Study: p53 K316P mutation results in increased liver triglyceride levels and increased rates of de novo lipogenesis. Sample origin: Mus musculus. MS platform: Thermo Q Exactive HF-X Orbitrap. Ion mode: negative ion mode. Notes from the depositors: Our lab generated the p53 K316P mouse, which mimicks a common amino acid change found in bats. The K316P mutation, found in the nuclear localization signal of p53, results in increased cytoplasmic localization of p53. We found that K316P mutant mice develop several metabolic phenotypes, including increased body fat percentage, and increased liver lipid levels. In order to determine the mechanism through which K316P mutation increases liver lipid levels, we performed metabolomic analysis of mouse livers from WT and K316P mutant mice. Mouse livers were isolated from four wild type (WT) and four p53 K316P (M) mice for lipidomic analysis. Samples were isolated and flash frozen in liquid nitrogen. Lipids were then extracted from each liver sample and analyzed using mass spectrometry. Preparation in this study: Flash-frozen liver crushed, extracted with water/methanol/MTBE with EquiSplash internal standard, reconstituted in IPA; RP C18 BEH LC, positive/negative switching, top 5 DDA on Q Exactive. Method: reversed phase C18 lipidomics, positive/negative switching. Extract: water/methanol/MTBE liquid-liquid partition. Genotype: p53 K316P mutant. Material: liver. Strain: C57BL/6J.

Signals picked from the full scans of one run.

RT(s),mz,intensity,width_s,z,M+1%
660,464.3152,6.8e5,5,-,-
660,844.5497,5.7e5,4,-,-
660,808.5068,5.7e5,5,-,-
660,888.5694,3.2e5,7,-,-
660,381.2322,2.7e5,17,-,-
662,673.4824,9.9e5,64,1,44
662,756.5924,8.4e5,9,-,-
662,852.5756,4.8e5,16,-,-
662,285.0166,3.9e5,57,-,-
663,674.5149,9.5e5,7,-,-
663,1159.7210,5.0e5,8,1,57
663,849.6222,4.3e5,11,-,-
663,321.2106,3.0e5,5,-,-
663,297.1532,2.2e5,7,-,-
664,1800.1187,6.2e5,5,-,-
666,1538.1520,9.0e5,8,1,92
666,738.5094,8.8e5,30,-,-
666,1566.1774,4.7e5,5,-,-
667,1632.1962,1.2e6,5,1,93
667,874.5818,9.3e5,6,-,-
667,1590.1696,8.5e5,8,-,-
667,950.6126,8.3e5,6,-,-
667,1696.2470,5.2e5,5,-,-
667,1651.1718,5.2e5,5,-,-
667,1531.1498,4.0e5,9,-,-
667,1577.1509,3.7e5,7,-,-
668,1514.1515,1.2e6,8,1,81
668,1554.1479,1.1e6,9,-,-
668,1569.1838,1.1e6,5,-,-
668,832.1586,1.1e6,8,1,55
668,1610.1928,1.1e6,7,1,70
668,218.7168,9.8e5,8,-,-
668,1662.1928,9.6e5,5,1,87
668,1545.1698,6.9e5,5,-,-
668,695.5471,5.1e5,11,-,-
668,772.9704,4.9e5,5,-,-
668,865.5789,4.6e5,18,1,87
668,786.6030,3.9e5,7,-,-
668,255.2334,3.6e5,8,-,-
668,1599.1374,3.5e5,8,-,-
